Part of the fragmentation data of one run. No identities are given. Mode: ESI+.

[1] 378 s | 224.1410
58.0658   3
60.0802   6
79.0543   5
83.0879   1
84.0891   2
91.0554   3
93.0707   39
94.0722   4
97.9487   1
97.9704   1
99.9677   1
100.1143   5
101.9501   19
103.0531   1
119.0496   4
120.0507   1
121.0642   28
122.0693   4
137.9640   3
141.9350   2
142.9733   1
142.9806   1
165.0550   100
166.0588   12
167.0645   2
182.9604   3
191.1748   2

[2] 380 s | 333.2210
69.0724   18
81.0688   10
81.0759   12
93.0700   10
95.0792   22
99.0790   9
121.0678   10
121.1008   29
123.1173   37
124.1105   22
133.0985   14
133.1093   11
136.0535   100
153.0181   13
157.0973   16
169.1366   9
207.1404   12
235.1337   14
240.2667   23
242.1421   33
243.2187   10
249.8640   12
251.8727   11
252.8667   9
252.8777   21
254.8785   11
261.2204   50
274.1544   17
292.2252   11
315.1739   9
319.2252   11

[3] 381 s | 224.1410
58.0632   4
60.0810   1
77.0333   1
79.0540   7
79.0606   2
80.0591   1
83.0871   2
91.0536   3
93.0701   31
94.0729   2
95.0858   2
99.9678   3
100.1128   5
101.9509   12
103.0514   1
105.0338   1
119.0505   5
121.0655   28
121.1007   1
122.0712   1
123.0674   1
137.9657   2
138.9697   1
141.9357   2
165.0549   100
165.0968   2
166.0575   9
167.0459   1
167.0627   2
180.1698   1
182.9569   1

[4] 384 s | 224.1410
58.0654   3
60.0835   2
74.0571   1
77.0359   2
79.0546   6
91.0524   3
93.0704   31
94.0736   2
99.9721   2
100.1108   5
100.1222   1
101.9505   15
103.0530   1
103.9494   1
109.0996   1
119.0491   4
121.0648   27
122.0665   2
135.0424   1
137.9628   3
138.9666   1
141.9372   2
142.9779   2
143.1169   2
143.9601   1
165.0555   100
166.0592   10
179.1236   1
180.1757   2
182.9681   1
184.1242   1

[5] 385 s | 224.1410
58.0670   1
59.0698   1
60.0808   3
79.0543   6
91.0538   3
93.0701   33
94.0722   4
98.0959   1
99.9692   3
100.1132   7
101.9509   17
119.0506   6
121.0646   26
122.0701   3
137.9664   3
138.9725   2
141.9571   1
142.9779   2
143.1165   2
144.1230   1
165.0548   100
166.0582   10
186.1851   3

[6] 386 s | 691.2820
131.0520   15
184.0714   67
186.0760   24
195.0864   23
207.0959   37
217.1589   14
275.1987   12
283.1479   100
283.1669   24
298.1367   15
317.0953   13
321.2118   12
353.2085   34
367.1277   13
375.3323   15
409.1652   23
415.2155   13
419.3439   20
424.3736   16
441.2119   20
490.1841   16
494.1940   13
509.2589   23
548.7255   15
577.3602   13
643.1619   14
649.2858   21
656.3334   19
658.3906   19
674.4152   16
675.3340   17
676.4057   25

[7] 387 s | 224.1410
60.0796   2
79.0545   10
91.0546   3
93.0704   26
94.0725   1
99.9702   3
100.1116   8
101.9501   23
119.0509   8
121.0654   33
122.0701   4
137.9600   2
137.9681   2
138.9728   3
141.9366   4
142.9765   2
143.1270   2
165.0549   100
166.0607   13
182.9594   2
207.0274   3

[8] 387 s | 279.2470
67.0569   38
71.0866   38
81.0707   87
85.1012   22
95.0858   77
97.1001   26
99.0793   24
107.0761   37
107.0865   19
109.1037   89
112.9567   19
113.0921   29
119.0873   26
123.1140   46
133.1006   19
137.1336   32
147.1150   28
148.1178   28
149.1360   47
156.8923   63
161.0942   20
177.0848   19
177.9223   25
193.9410   20
195.9323   49
197.0224   20
197.9241   100
200.2013   42
201.0452   56
209.1537   20
210.1524   21
221.1882   34
237.2393   24
241.8859   24
261.2169   43
261.2362   26

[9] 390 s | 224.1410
58.0656   4
60.0809   4
77.0364   2
79.0550   6
91.0541   2
93.0704   29
94.0731   2
99.9710   3
100.1120   5
101.9502   16
102.9281   1
103.0538   2
119.0506   4
120.0518   2
121.0650   31
122.0687   4
123.0797   1
137.9637   4
138.9708   1
141.9369   2
142.9762   5
143.1224   2
165.0548   100
166.0577   10
171.1172   1
182.9656   3

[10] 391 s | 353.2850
67.0541   3
81.0701   9
93.0694   4
95.0874   9
105.0708   2
107.0870   6
109.1017   12
119.0863   4
121.1024   10
123.1176   11
131.0855   4
133.1012   6
135.1169   13
137.1327   5
145.1025   6
147.1173   7
149.1327   13
150.1366   2
151.1487   3
159.1176   9
161.1335   7
163.1481   10
173.1328   8
175.1487   2
177.1627   3
187.1492   9
201.1648   3
233.2273   4
243.2109   20
244.2136   4
261.2218   100
262.2251   19
263.2314   4
279.2319   4
335.2605   8
336.2605   2

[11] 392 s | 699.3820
659.1395   100

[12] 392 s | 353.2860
67.0538   3
81.0695   8
93.0697   6
95.0870   7
99.0822   4
105.0702   4
107.0859   5
109.1011   10
109.1100   2
111.1161   3
121.1020   8
123.1180   6
131.0847   5
133.1019   7
135.1167   13
137.1328   8
145.0944   3
145.1036   5
147.1169   6
148.1196   3
149.1346   14
159.1159   8
161.1303   5
163.1483   9
173.1320   13
177.1616   5
187.1481   6
201.1647   2
215.1797   3
233.2284   4
243.2112   23
244.2085   3
261.2217   100
262.2235   21
335.2544   6
336.2522   4

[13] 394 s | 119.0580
58.0642   11
59.0737   2
61.0061   3
65.0378   7
67.0362   3
70.0112   3
74.0954   2
77.0377   19
78.0432   2
79.0238   8
91.0547   100
92.0497   3
92.0575   5
95.0886   5
109.0671   6
109.8435   2

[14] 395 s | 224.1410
58.0655   4
60.0762   3
60.0844   1
77.0395   3
79.0538   9
91.0529   3
93.0701   34
94.0735   2
95.0870   1
99.9702   2
100.1115   5
101.9501   18
103.0515   1
119.0494   4
121.0656   35
122.0688   2
137.9636   3
138.9663   2
141.9367   3
142.9760   5
143.1214   2
165.0555   100
166.0591   7
182.9612   2
183.0942   2
189.1638   1
207.0325   2

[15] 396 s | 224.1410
58.0648   3
60.0804   2
77.0392   2
79.0531   8
80.0570   1
91.0537   5
93.0701   34
94.0755   1
99.9676   3
100.1107   6
101.9507   18
119.0494   8
119.1572   2
121.0654   44
122.0710   4
136.9294   2
137.9649   4
138.9745   2
141.9367   3
142.9747   3
143.1171   2
165.0557   100
166.0597   10
167.0612   2
178.1211   1
182.9632   2

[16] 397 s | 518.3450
86.0965   3
104.1075   64
105.1106   4
184.0737   100
185.0760   6
186.0802   1
258.1096   3
335.2560   2
500.3141   25
501.3181   7
502.3212   2

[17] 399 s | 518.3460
79.0533   1
81.0691   3
86.0976   1
104.1076   51
105.1093   6
155.1053   1
184.0749   100
185.0718   3
186.0762   2
192.1140   1
199.1484   1
235.2050   2
245.1449   2
257.1872   1
258.1100   2
267.2103   1
273.1773   2
296.0977   1
335.2591   4
336.2485   1
339.2051   2
340.6547   1
345.7160   5
363.2284   1
389.9439   1
407.1793   1
419.3242   2
422.6657   2
467.2227   1
469.2190   1
475.3252   1
481.3401   3
484.3092   1
500.3142   23
501.3247   8
509.2482   1

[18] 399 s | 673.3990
177.0852   2
177.0968   1
184.0748   2
193.1249   1
207.0985   36
207.1383   1
208.1012   3
253.1324   1
277.2176   1
283.1511   100
284.1478   10
284.1616   5
285.1602   2
313.2127   1
329.1903   3
330.1953   1
335.2271   2
359.2045   45
360.2035   7
363.1953   1
377.0350   2
449.2136   2
468.2467   1
511.0868   1
534.7604   1
535.1333   1
657.4011   1

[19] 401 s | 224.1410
58.0647   5
79.0557   9
83.0867   2
91.0534   2
93.0707   33
94.0736   2
99.9686   1
100.1115   4
101.9497   19
101.9654   2
119.0491   3
121.0651   28
122.0681   3
127.1147   2
137.9633   4
138.9728   2
141.9394   2
142.9371   2
142.9754   4
143.1178   3
163.0756   1
165.0554   100
166.0594   16
166.0853   2
179.1269   2
182.9586   2

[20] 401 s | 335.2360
58.0649   26
99.0812   30
121.9733   31
125.0187   31
125.0572   38
129.0730   33
136.1319   50
145.1059   29
147.0774   72
149.0614   30
171.1200   26
177.1257   36
184.1186   36
187.1545   32
195.0752   38
195.1056   41
196.0993   29
212.0982   31
217.0152   28
221.1171   30
222.1487   86
231.1247   27
252.1348   28
252.8867   100
254.8817   49
255.0238   42
255.9757   39
289.1275   30
294.2570   31
306.1562   55
310.1145   28
316.9909   26
317.1569   39
319.1764   38

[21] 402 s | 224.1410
58.0662   4
60.0798   2
79.0524   12
80.0600   1
81.0714   2
91.0518   2
93.0698   34
94.0727   3
99.9693   4
100.1113   4
101.9495   24
119.0493   4
119.0984   1
121.0650   37
122.0695   3
135.1136   1
137.9640   1
138.9792   1
142.9765   2
143.9041   1
165.0549   100
166.0579   12
182.9585   2

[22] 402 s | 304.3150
91.0543   76
97.1047   5
107.0858   9
123.1140   5
131.0897   5
139.0406   18
151.0438   10
159.1189   5
174.0942   7
181.0514   5
212.2372   100
213.2380   13
235.2218   5

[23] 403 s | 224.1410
58.0658   4
60.0807   2
79.0548   5
91.0553   1
93.0714   33
94.0738   2
100.1145   4
101.9500   15
119.0503   5
120.0551   2
121.0652   35
122.0675   2
137.9644   2
141.9368   2
142.9760   3
158.0367   1
165.0559   100
166.0591   14
179.1239   2
182.9612   4

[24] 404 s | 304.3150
91.0546   60
139.0389   25
147.1195   6
212.2378   100
213.2425   17
217.0880   5

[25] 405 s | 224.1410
58.0654   4
60.0808   2
77.0408   2
79.0548   7
91.0544   2
93.0701   33
94.0730   2
97.9675   1
98.9639   1
99.9706   3
100.1114   3
101.9497   17
119.0491   3
121.0656   35
137.9655   4
138.9668   2
141.9348   3
141.9633   1
142.9756   2
165.0555   100
165.0867   1
166.0588   11
167.0654   1
182.9648   2

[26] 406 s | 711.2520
711.2264   100
711.3125   1

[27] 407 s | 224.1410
58.0665   3
60.0799   2
62.0379   1
79.0552   6
91.0537   3
93.0714   28
94.0752   2
100.1119   4
101.9509   18
119.0513   7
121.0655   31
122.0672   3
138.9686   2
141.9339   1
142.9780   1
143.1167   2
165.0560   100
166.0589   10
182.9610   3

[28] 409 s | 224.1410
58.0653   7
60.0806   2
79.0552   8
83.0844   2
91.0555   5
93.0698   30
94.0741   4
99.9703   2
100.1107   5
101.9494   14
102.9268   1
119.0522   5
121.0654   32
122.0701   4
137.9629   2
138.9689   2
141.9325   2
142.9418   1
142.9756   2
159.9542   2
165.0561   100
166.0580   11
178.1269   2
182.9633   1

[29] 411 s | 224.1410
58.0647   4
60.0811   2
77.0395   1
79.0545   7
83.0839   2
91.0560   1
93.0697   34
94.0740   2
98.9639   1
99.9706   2
100.1135   5
101.9496   20
103.0581   2
119.0489   8
121.0652   28
122.0667   4
137.9656   3
142.9785   1
165.0549   100
166.0586   12
172.1137   2
182.9631   4
207.0698   1

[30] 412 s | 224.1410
58.0663   2
60.0805   3
79.0541   9
83.0854   1
93.0712   32
94.0733   3
99.9700   3
100.1140   5
101.9502   19
102.9298   1
119.0498   3
121.0650   30
122.0715   2
137.9664   2
138.9743   2
140.9923   1
142.9809   5
143.1162   3
165.0553   100
166.0584   12
167.0684   2
182.9624   3

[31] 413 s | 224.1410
58.0661   4
60.0788   5
79.0544   11
91.0534   3
93.0700   39
99.9680   3
100.1146   2
101.9504   17
119.9633   1
120.0520   2
121.0648   38
122.0685   4
137.9670   2
138.9745   2
141.9358   4
142.9752   3
165.0548   100
165.1228   2
166.0583   12
182.9688   4

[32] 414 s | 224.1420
58.0659   3
60.0804   5
77.0389   2
79.0539   6
91.0525   3
93.0698   33
94.0740   4
97.9463   3
98.9639   1
99.9702   2
100.1133   3
101.9508   14
119.0506   4
121.0652   27
137.9651   2
142.9758   2
143.1160   1
163.1500   1
165.0552   100
166.0571   9
182.9619   1

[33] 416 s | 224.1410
58.0644   4
60.0817   3
75.9766   1
79.0543   13
91.0546   3
93.0701   37
95.0856   1
100.1117   5
101.9501   17
119.0489   4
121.0658   36
122.0673   2
137.9716   2
141.9327   2
142.9780   3
153.1149   2
165.0551   100
166.0576   11
167.0671   3
182.9635   2
194.9852   2
207.0301   4
211.0000   3

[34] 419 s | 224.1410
58.0635   3
60.0825   1
77.0385   2
79.0547   7
91.0557   3
93.0704   32
94.0752   2
95.0876   2
99.9690   4
100.1138   3
101.9504   15
119.0501   3
121.0649   28
122.0688   3
123.0766   1
137.9650   3
138.9610   1
138.9713   2
141.9372   2
142.9791   3
143.1165   1
144.9013   2
165.0551   100
166.0583   12
182.9534   1
182.9661   2
207.0283   1
208.0266   2
209.0348   1

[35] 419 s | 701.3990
179.1453   55
184.0753   100
277.2114   35
281.1417   32
325.2915   38
333.2409   35
335.2605   41
351.2398   49
374.1847   34
435.3241   43
472.3307   32
623.2223   34
667.3999   38
683.3935   34
684.4396   38
685.4662   35
687.3974   32

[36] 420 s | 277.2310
67.0549   8
69.0695   10
79.0551   20
81.0698   21
83.0856   8
93.0704   44
95.0853   15
107.0858   45
109.1021   18
119.0868   9
121.1015   65
122.1049   11
123.1176   7
131.0849   8
133.1023   17
135.1172   100
136.1218   13
137.1319   7
145.1027   7
147.1180   19
149.1330   47
159.1221   7
161.1315   12
163.1488   12
171.1181   6
173.1297   6
175.1444   6
185.1330   8
189.1307   6
195.1351   8
195.9310   11
199.1485   6
207.1364   6
221.1548   7
235.1759   9
259.2076   11

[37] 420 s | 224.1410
58.0644   1
60.0808   4
79.0548   10
83.0864   1
91.0529   4
93.0705   36
94.0742   3
99.9720   2
100.1119   6
101.9497   14
103.0538   1
119.0429   2
119.0530   6
121.0651   27
122.0673   4
137.9668   4
138.9677   1
141.9364   3
142.9776   3
143.1151   1
151.0708   1
165.0550   100
166.0573   5
171.0562   2
182.9623   4
189.1676   1
197.1870   1
208.0362   2
209.1255   1

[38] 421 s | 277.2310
67.0543   5
79.0543   20
81.0698   19
83.0863   6
91.0550   7
93.0705   42
95.0850   25
97.1047   4
105.0709   6
107.0859   49
109.1021   8
119.0862   12
121.1014   69
122.1053   12
133.1015   16
135.1175   100
136.1203   8
147.1167   8
149.1327   35
150.1363   6
156.8929   5
159.1186   4
161.1317   6
163.1512   14
171.1138   6
173.1325   7
175.1499   7
177.9189   7
195.9311   23
197.9279   8
201.0471   9
207.1386   6
221.1500   9
235.1677   7
241.1952   6
259.2067   7

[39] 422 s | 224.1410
58.0652   2
60.0801   1
79.0544   5
91.0560   3
92.0568   1
93.0696   30
94.0765   2
95.0868   2
99.9722   2
100.1093   3
101.9515   11
119.0481   3
121.0652   27
122.0661   3
125.0948   1
137.9618   1
138.9698   2
142.9765   3
143.9571   2
165.0276   1
165.0550   100
166.0596   8
182.9625   1
210.1257   2

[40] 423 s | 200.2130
71.0434   12
74.0582   16
74.0984   32
76.9323   43
84.0898   18
88.0752   100
95.0873   15
95.9024   11
96.9603   16
96.9681   20
102.0894   30
114.9575   23
116.1076   11
117.9356   21
117.9604   37
118.9649   15
119.9572   14
123.1109   20
135.1162   13
141.0028   16
143.0894   10
144.0360   14
147.1203   14
152.0544   18
157.1025   19
159.1132   16
159.1552   22
160.0623   11
162.9547   13
174.1486   13
180.8896   10
183.1113   10
186.0820   14

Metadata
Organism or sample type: Camellia sinensis
This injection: material: green tea
Title: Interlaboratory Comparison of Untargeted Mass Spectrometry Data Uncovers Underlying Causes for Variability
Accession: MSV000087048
